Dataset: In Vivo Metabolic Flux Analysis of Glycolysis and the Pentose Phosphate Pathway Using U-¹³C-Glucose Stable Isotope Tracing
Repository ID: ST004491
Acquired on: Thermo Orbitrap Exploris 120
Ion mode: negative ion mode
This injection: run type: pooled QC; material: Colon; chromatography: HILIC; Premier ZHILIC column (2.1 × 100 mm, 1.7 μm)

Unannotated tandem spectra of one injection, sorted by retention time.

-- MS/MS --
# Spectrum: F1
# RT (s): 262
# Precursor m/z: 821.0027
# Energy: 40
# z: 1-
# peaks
59.0140, 68 / 65.9709, 29 / 141.0167, 74 / 201.0717, 419 / 202.0788, 999 /
202.1035, 51 / 203.0307, 37 / 203.0870, 841 / 246.9811, 66 / 328.9878, 44 /
410.9895, 71 / 575.0154, 37

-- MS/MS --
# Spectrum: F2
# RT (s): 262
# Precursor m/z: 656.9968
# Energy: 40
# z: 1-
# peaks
59.0138, 115 / 108.9834, 24 / 141.0171, 110 / 201.0242, 38 / 201.0710, 329 /
202.0788, 999 / 202.1031, 38 / 203.0867, 779 / 211.9164, 27 / 216.7518, 27 /
246.9815, 128 / 318.0166, 24 / 328.9877, 144 / 410.9872, 67

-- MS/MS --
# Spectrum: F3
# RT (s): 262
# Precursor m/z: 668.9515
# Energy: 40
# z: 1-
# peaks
80.0744, 32 / 101.9991, 28 / 132.9447, 82 / 176.9347, 46 / 201.0718, 281 /
202.0580, 26 / 202.0788, 999 / 203.0871, 894 / 340.9412, 52 / 407.2545, 29 /
531.0909, 37

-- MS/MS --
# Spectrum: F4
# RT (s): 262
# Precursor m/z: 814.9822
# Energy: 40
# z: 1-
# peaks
59.0139, 51 / 101.0548, 32 / 117.0039, 53 / 127.9928, 31 / 199.0075, 51 /
201.0716, 322 / 202.0788, 999 / 203.0872, 955 / 306.9895, 35 / 322.9582, 37 /
388.9939, 39 / 470.9968, 52 / 745.6383, 31 / 772.0956, 36

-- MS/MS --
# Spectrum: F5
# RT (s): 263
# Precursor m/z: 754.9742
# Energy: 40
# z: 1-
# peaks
59.0139, 90 / 62.0463, 32 / 75.0000, 29 / 141.0172, 81 / 175.8718, 28 /
201.0259, 45 / 201.0716, 316 / 202.0788, 999 / 202.1031, 39 / 203.0869, 859 /
246.9815, 153 / 248.2469, 29 / 268.9822, 30 / 328.9822, 31 / 338.8907, 29 /
410.9860, 88 / 489.5435, 29 / 739.3929, 31

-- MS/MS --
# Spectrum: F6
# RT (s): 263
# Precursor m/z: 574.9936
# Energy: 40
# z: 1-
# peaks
59.0140, 110 / 126.9758, 31 / 141.0173, 83 / 201.0265, 56 / 201.0717, 381 /
202.0538, 37 / 202.0788, 999 / 203.0870, 791 / 219.0813, 27 / 246.9814, 91 /
328.9857, 71 / 412.8199, 32 / 506.7006, 27 / 512.2662, 25

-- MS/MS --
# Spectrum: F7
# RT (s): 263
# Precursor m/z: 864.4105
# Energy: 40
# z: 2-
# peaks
59.0140, 29 / 67.9417, 28 / 76.4973, 29 / 131.5413, 27 / 141.0172, 55 /
201.0265, 53 / 201.0715, 366 / 202.0788, 999 / 203.0868, 788 / 304.5322, 32 /
378.2630, 27 / 398.6129, 27 / 414.7338, 31 / 431.7170, 27 / 805.1409, 30 /
953.3349, 30 / 1242.1125, 32 / 1429.4874, 38

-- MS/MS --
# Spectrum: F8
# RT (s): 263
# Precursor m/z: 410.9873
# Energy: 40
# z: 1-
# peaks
59.0138, 258 / 141.0164, 137 / 201.0272, 59 / 201.0710, 417 / 202.0788, 999 /
203.0867, 894 / 246.9804, 193 / 328.9862, 62 / 347.6682, 33

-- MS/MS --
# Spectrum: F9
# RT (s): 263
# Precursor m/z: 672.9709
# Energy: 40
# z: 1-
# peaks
59.0142, 119 / 105.8800, 25 / 141.0174, 114 / 201.0263, 80 / 201.0716, 370 /
202.0788, 999 / 203.0869, 860 / 226.2492, 28 / 246.9819, 128 / 287.0783, 28 /
328.9836, 90 / 410.9869, 82 / 434.8591, 26 / 620.0022, 33

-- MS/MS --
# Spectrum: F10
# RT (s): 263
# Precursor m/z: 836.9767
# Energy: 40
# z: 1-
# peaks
59.0139, 77 / 141.0173, 74 / 201.0264, 46 / 201.0715, 424 / 202.0788, 999 /
203.0870, 884 / 246.9822, 66 / 363.7288, 34 / 410.9936, 32

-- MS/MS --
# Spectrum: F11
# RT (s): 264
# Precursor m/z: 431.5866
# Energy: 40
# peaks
78.9591, 131 / 113.1156, 28 / 134.0472, 33 / 201.0274, 57 / 201.0711, 371 /
202.0788, 979 / 203.0866, 999 / 308.6702, 31 / 324.0038, 36 / 425.3293, 32

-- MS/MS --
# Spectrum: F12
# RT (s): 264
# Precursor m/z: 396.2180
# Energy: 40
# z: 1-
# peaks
144.0467, 25 / 201.0260, 45 / 201.0716, 404 / 202.0788, 999 / 202.1032, 39 /
203.0874, 866 / 209.8755, 29 / 282.8218, 29 / 351.1987, 55 / 380.1861, 57 /
391.3835, 28 / 396.2186, 877
